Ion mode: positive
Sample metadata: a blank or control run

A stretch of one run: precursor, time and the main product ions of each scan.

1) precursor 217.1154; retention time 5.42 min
Very strong [over 50%]: 134.889, 157.051, 158.996, 165.005, 174.025, 174.992, 175.986, 189.041, 215.062 | Strong [20 to 50%]: 151.980, 193.004

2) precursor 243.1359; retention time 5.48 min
Very strong [over 50%]: 243.134 | Medium [5 to 20%]: 99.045, 133.030, 142.097, 147.110, 161.023, 169.063, 183.064, 199.079, 203.017, 228.992, 230.076, 233.070

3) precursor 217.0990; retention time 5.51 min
Very strong [over 50%]: 84.964, 119.002, 128.985, 157.053, 158.042, 161.049, 165.000, 174.048, 183.076, 192.956, 201.077, 208.925 | Strong [20 to 50%]: 76.933, 152.985, 170.854, 183.013, 192.997

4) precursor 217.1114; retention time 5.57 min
Very strong [over 50%]: 88.952, 100.993, 124.991, 128.997, 133.931, 165.004, 175.975, 181.006, 211.007 | Strong [20 to 50%]: 134.957, 155.069, 170.985

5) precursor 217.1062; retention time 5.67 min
Very strong [over 50%]: 217.107 | Medium [5 to 20%]: 122.101, 133.922, 146.993, 174.015, 177.009, 189.988, 193.002, 196.907, 204.090 | Weak [up to 5%]: 171.988

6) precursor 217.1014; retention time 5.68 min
Very strong [over 50%]: 217.104 | Medium [5 to 20%]: 98.978, 151.069, 153.931, 165.047, 169.049, 192.998, 195.959, 202.085 | Weak [up to 5%]: 99.043, 127.007, 162.979, 169.945, 208.036

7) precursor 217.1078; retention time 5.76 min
Very strong [over 50%]: 217.107 | Medium [5 to 20%]: 133.926, 170.104, 175.986, 193.001, 205.102

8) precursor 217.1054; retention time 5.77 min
Very strong [over 50%]: 217.101 | Medium [5 to 20%]: 134.885, 156.037, 169.948, 170.014, 177.045, 186.027, 192.964, 194.943, 195.966, 199.143, 202.967, 203.057, 215.087 | Weak [up to 5%]: 215.118

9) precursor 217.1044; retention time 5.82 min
Very strong [over 50%]: 217.103 | Medium [5 to 20%]: 134.889, 152.080, 163.075, 174.991, 205.957, 209.073

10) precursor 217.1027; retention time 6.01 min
Very strong [over 50%]: 217.105 | Medium [5 to 20%]: 86.972, 95.084, 110.105, 128.994, 146.990, 153.959, 154.995, 175.026, 184.124

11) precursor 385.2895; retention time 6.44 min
Very strong [over 50%]: 385.290 | Medium [5 to 20%]: 95.085, 97.064, 109.096, 123.035, 124.997, 149.023, 162.049, 171.095, 177.217, 214.033, 215.143, 237.943, 241.081, 255.771, 269.904, 293.100, 324.148, 330.085, 333.131, 349.079, 361.111, 362.014, 362.962, 367.269, 378.136, 382.995, 383.207

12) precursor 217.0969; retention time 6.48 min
Very strong [over 50%]: 105.035, 156.992, 172.105, 186.021, 191.114 | Strong [20 to 50%]: 135.923, 147.115, 171.013, 175.028, 188.045, 195.006

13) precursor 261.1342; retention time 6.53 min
Very strong [over 50%]: 172.902, 212.016, 212.997, 233.074, 248.991

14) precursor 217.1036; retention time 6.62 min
Very strong [over 50%]: 217.106 | Medium [5 to 20%]: 150.010, 174.966, 183.105, 193.955, 194.983

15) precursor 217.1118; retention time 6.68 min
Very strong [over 50%]: 192.132, 215.023 | Strong [20 to 50%]: 98.979, 147.014, 169.943, 192.999

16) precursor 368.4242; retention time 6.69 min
Very strong [over 50%]: 368.427 | Medium [5 to 20%]: 85.101, 107.046, 130.113, 131.088, 185.121, 205.046, 207.074, 360.221 | Weak [up to 5%]: 229.922, 307.670, 308.986, 310.934, 322.042, 328.848

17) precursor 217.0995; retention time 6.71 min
Very strong [over 50%]: 133.011, 152.976, 194.937 | Strong [20 to 50%]: 128.984

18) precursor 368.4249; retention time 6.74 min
Very strong [over 50%]: 368.424 | Medium [5 to 20%]: 97.062, 131.081, 143.080, 185.949, 287.937, 302.972, 358.192, 359.268, 360.012 | Weak [up to 5%]: 107.964, 213.108, 302.881, 330.025, 341.183

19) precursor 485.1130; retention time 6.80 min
Very strong [over 50%]: 485.112 | Medium [5 to 20%]: 185.127, 223.063, 225.044, 261.042, 300.045, 411.778, 427.094 | Weak [up to 5%]: 142.040, 162.945, 167.054, 184.074, 197.131, 226.808, 285.036, 302.962, 313.275, 357.820, 363.449, 387.242, 398.918, 409.493, 483.263

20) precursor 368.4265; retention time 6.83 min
Very strong [over 50%]: 368.424 | Medium [5 to 20%]: 150.099, 220.940, 265.010, 330.084, 332.997, 344.061, 366.188 | Weak [up to 5%]: 142.016, 229.937, 253.946, 288.236, 315.101, 333.988, 366.128

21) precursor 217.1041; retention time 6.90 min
Very strong [over 50%]: 217.104 | Medium [5 to 20%]: 134.880, 152.111, 156.983, 163.013, 176.936

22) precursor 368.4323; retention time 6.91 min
Very strong [over 50%]: 83.086, 164.906, 174.978, 237.047, 252.102, 261.008, 287.984, 330.992, 331.187, 349.126, 355.973, 358.014

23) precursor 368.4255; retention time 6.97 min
Very strong [over 50%]: 368.429 | Medium [5 to 20%]: 109.100, 159.051, 321.117, 338.236 | Weak [up to 5%]: 185.041, 276.974, 300.131, 331.038, 334.254, 366.112

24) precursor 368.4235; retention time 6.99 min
Very strong [over 50%]: 368.426 | Medium [5 to 20%]: 306.166, 358.013 | Weak [up to 5%]: 117.090, 125.057, 141.960, 239.063, 288.267, 306.894, 323.286, 361.159, 366.138, 366.271

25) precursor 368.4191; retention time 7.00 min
Very strong [over 50%]: 368.425 | Medium [5 to 20%]: 145.024, 212.916, 213.070, 213.972, 316.020, 365.736, 366.128

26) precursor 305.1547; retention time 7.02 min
Very strong [over 50%]: 305.158 | Strong [20 to 50%]: 303.148 | Medium [5 to 20%]: 91.055, 123.043, 232.970, 234.901, 255.089, 263.076, 265.022, 271.170, 283.034

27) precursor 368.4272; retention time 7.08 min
Very strong [over 50%]: 368.423 | Medium [5 to 20%]: 113.072, 175.130, 227.059, 232.973, 265.108, 302.057, 308.949, 321.127, 359.152

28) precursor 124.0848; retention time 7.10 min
Very strong [over 50%]: 124.086 | Medium [5 to 20%]: 84.057

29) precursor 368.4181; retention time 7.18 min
Very strong [over 50%]: 368.423 | Medium [5 to 20%]: 85.105, 113.071, 162.994, 234.059 | Weak [up to 5%]: 328.983

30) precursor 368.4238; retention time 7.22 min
Very strong [over 50%]: 368.424 | Medium [5 to 20%]: 149.052, 166.062, 201.081, 308.153, 356.191 | Weak [up to 5%]: 239.049, 261.133, 325.324

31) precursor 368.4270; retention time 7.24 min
Very strong [over 50%]: 368.425 | Medium [5 to 20%]: 127.006, 149.021, 175.030, 212.918, 236.232, 274.938, 309.163 | Weak [up to 5%]: 176.972

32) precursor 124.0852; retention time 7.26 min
Very strong [over 50%]: 124.086 | Medium [5 to 20%]: 80.048, 83.059, 107.062

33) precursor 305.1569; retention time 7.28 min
Very strong [over 50%]: 305.160 | Medium [5 to 20%]: 115.885, 116.070, 134.954, 161.090, 249.143, 261.999, 281.002, 301.093, 303.171

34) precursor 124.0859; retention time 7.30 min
Very strong [over 50%]: 124.086 | Medium [5 to 20%]: 113.969

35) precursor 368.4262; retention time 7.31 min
Very strong [over 50%]: 368.426 | Weak [up to 5%]: 136.087, 143.009, 176.136, 237.215, 254.145, 259.085, 269.003, 282.283, 291.114, 312.950, 333.130

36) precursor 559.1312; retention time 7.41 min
Very strong [over 50%]: 559.131 | Medium [5 to 20%]: 223.054, 225.061, 276.992, 300.061, 371.119, 372.105, 556.057, 557.242 | Weak [up to 5%]: 82.946, 141.017, 224.070, 226.055, 227.993, 285.985, 293.102, 358.068, 368.251, 373.092, 373.156, 375.079, 377.177, 487.182, 495.079, 551.923, 555.356

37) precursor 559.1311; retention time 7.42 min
Very strong [over 50%]: 559.131 | Medium [5 to 20%]: 373.101 | Weak [up to 5%]: 123.116, 179.094, 203.048, 208.031, 224.063, 225.056, 227.025, 243.150, 285.152, 286.010, 298.105, 300.054, 301.060, 303.050, 343.999, 355.069, 357.079, 371.108, 374.102, 432.091, 444.271, 447.110, 520.314, 524.168, 557.231, 557.373

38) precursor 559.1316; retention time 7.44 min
Very strong [over 50%]: 559.132 | Medium [5 to 20%]: 196.941, 223.068, 291.004, 300.087, 312.264, 355.061, 357.033, 361.021, 371.105, 373.097, 445.145 | Weak [up to 5%]: 225.043, 225.073, 268.000, 298.084, 299.052, 301.057, 303.061, 372.102, 375.210, 379.108, 410.058, 432.098, 496.166, 499.111, 519.307, 556.444

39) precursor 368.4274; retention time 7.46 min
Very strong [over 50%]: 368.423 | Medium [5 to 20%]: 355.064 | Weak [up to 5%]: 82.944, 148.118, 179.102, 207.070, 209.157, 241.947, 249.066, 249.909, 250.971, 282.027, 299.047, 311.131, 345.948

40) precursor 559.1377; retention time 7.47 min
Very strong [over 50%]: 559.134 | Medium [5 to 20%]: 225.067, 299.061, 357.094 | Weak [up to 5%]: 135.001, 227.119, 281.034, 283.149, 301.063, 307.230, 328.110, 334.007, 373.098, 390.943, 393.172, 395.351, 417.216, 446.259, 519.302, 529.984

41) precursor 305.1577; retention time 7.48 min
Very strong [over 50%]: 305.155 | Medium [5 to 20%]: 83.975, 152.067, 228.949, 263.963, 265.022, 268.310, 283.030, 299.898, 303.065, 303.103 | Weak [up to 5%]: 175.088

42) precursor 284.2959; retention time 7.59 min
Very strong [over 50%]: 284.296 | Medium [5 to 20%]: 89.065, 90.980, 119.004, 130.124, 142.132, 161.100, 177.112, 225.124, 265.139, 266.109

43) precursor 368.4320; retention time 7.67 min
Very strong [over 50%]: 101.061, 183.097, 207.027, 236.128, 252.903, 259.164, 275.909, 286.201, 300.994, 309.044, 311.196, 311.994, 321.202, 349.300, 366.153, 366.226

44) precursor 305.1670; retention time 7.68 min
Very strong [over 50%]: 80.949, 82.946, 157.100, 246.026, 246.995, 263.246, 283.025, 303.137, 303.249 | Strong [20 to 50%]: 259.969

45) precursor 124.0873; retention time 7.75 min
Very strong [over 50%]: 124.087 | Medium [5 to 20%]: 107.058

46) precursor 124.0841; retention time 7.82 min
Very strong [over 50%]: 124.086 | Weak [up to 5%]: 83.057, 108.046

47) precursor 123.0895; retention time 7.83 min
Very strong [over 50%]: 97.075

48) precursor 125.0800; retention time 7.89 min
Very strong [over 50%]: 125.076 | Medium [5 to 20%]: 93.941

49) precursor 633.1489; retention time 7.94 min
Very strong [over 50%]: 633.151 | Medium [5 to 20%]: 225.042, 299.076, 371.096, 373.101, 631.351, 631.397 | Weak [up to 5%]: 123.040, 163.120, 182.886, 201.084, 208.030, 211.089, 216.102, 223.062, 229.029, 252.152, 302.205, 356.081, 357.074, 373.336, 374.107, 446.113, 505.954, 531.670, 538.521, 579.155, 611.479

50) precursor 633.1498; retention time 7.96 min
Very strong [over 50%]: 633.151 | Medium [5 to 20%]: 223.062, 357.065, 372.104, 373.092, 631.360 | Weak [up to 5%]: 151.002, 177.106, 208.030, 216.067, 225.039, 225.063, 229.017, 240.915, 268.992, 287.012, 299.078, 301.066, 358.072, 361.025, 371.102, 373.051, 374.103, 445.115, 479.319, 582.818, 616.897, 631.410

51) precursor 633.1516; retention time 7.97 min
Very strong [over 50%]: 633.149 | Medium [5 to 20%]: 117.089, 223.057, 440.311, 447.110, 449.123, 622.421, 631.355, 631.404 | Weak [up to 5%]: 81.070, 151.000, 172.147, 211.094, 225.056, 269.992, 283.029, 313.210, 321.195, 322.204, 372.099, 373.094, 374.134, 391.882, 422.324, 445.132, 467.306, 471.338, 611.403
